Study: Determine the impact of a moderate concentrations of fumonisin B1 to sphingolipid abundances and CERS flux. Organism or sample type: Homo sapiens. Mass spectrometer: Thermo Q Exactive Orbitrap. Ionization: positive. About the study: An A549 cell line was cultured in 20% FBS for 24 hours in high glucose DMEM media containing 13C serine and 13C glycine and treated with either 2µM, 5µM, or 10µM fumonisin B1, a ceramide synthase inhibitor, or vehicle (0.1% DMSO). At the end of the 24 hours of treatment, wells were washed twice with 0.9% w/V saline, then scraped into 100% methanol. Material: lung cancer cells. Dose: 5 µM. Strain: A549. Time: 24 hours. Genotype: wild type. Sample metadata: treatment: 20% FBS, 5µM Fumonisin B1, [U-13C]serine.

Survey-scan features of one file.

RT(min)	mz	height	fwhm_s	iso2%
12.61	782.285	3.7e5	20	-
12.61	559.495	2.8e5	16	-
12.61	707.542	2.1e5	9	-
12.61	998.245	1.9e5	2	-
12.62	953.837	1.3e6	30	-
12.62	927.742	1.3e6	12	25
12.62	886.631	9.4e5	13	-
12.62	613.556	9.2e5	6	-
12.62	853.726	7.9e5	21	-
12.62	1294.366	7.1e5	4	-
12.62	531.463	6.9e5	26	-
12.62	914.665	6.7e5	13	-
12.62	873.774	5.9e5	16	-
12.62	840.709	5.4e5	5	-
12.62	943.716	4.8e5	12	-
12.62	489.416	4.5e5	28	-
12.62	806.569	3.2e5	9	-
12.62	1592.197	2.6e5	9	-
12.62	699.665	2.4e5	5	-
12.62	800.599	2.2e5	4	-
12.62	791.345	1.6e5	11	-
12.63	815.681	9.4e5	4	-
12.63	742.576	7.6e5	9	-
12.63	972.803	6.7e5	14	-
12.63	836.659	5.9e5	11	-
12.63	793.571	5.4e5	34	-
12.63	827.654	4.0e5	6	-
12.63	694.708	3.3e5	5	-
12.63	767.696	2.7e5	10	-
12.63	869.701	2.6e5	24	-
12.63	334.186	2.6e5	57	-
12.63	823.759	2.6e5	8	-
12.63	1528.160	2.6e5	4	-
12.63	693.638	2.5e5	8	-
12.63	950.809	2.5e5	21	-
12.63	940.834	2.2e5	22	-
12.63	537.536	1.9e5	7	-
12.63	1503.148	1.7e5	5	-
12.64	825.647	6.8e5	8	-
12.64	781.585	4.4e5	3	-
